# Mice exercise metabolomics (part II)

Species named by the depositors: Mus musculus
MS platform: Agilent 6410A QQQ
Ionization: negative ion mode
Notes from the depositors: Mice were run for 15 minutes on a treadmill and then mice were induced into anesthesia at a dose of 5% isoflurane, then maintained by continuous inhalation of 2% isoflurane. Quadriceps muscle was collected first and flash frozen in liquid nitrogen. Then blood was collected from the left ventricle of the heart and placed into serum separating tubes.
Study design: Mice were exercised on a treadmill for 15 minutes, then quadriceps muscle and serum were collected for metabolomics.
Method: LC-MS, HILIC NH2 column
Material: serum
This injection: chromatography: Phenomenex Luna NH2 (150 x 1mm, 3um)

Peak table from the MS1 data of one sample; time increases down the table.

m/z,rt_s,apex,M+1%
287.914,1695,2.0e3,-
195.814,1695,1.7e3,-
193.058,1695,1.4e3,-
273.885,1695,7.3e2,-
211.935,1696,1.2e3,-
209.071,1696,9.8e2,-
129.096,1696,9.0e2,-
234.006,1696,6.8e2,-
261.061,1697,2.1e3,-
417.074,1697,8.0e2,-
285.103,1699,2.1e3,17
262.070,1699,7.7e2,-
394.975,1700,7.0e2,-
248.047,1701,1.1e3,-
263.063,1701,8.4e2,-
331.922,1701,7.6e2,-
219.852,1701,6.9e2,-
329.100,1701,6.7e2,-
208.073,1702,1.7e3,-
292.893,1702,1.3e3,-
196.906,1702,1.2e3,-
257.926,1702,1.2e3,-
209.067,1702,9.3e2,-
293.182,1702,7.8e2,-
171.142,1703,1.7e3,-
134.896,1703,1.7e3,-
115.080,1703,1.5e3,-
177.043,1703,9.8e2,-
155.953,1703,8.3e2,-
136.895,1703,7.5e2,-
338.896,1703,7.4e2,-
274.882,1703,6.9e2,-
290.909,1703,6.7e2,-
268.157,1704,9.1e2,-
335.905,1704,9.1e2,-
334.154,1704,7.3e2,-
143.110,1705,1.6e3,-
227.205,1705,1.4e3,-
199.807,1705,1.3e3,-
997.013,1705,1.0e3,-
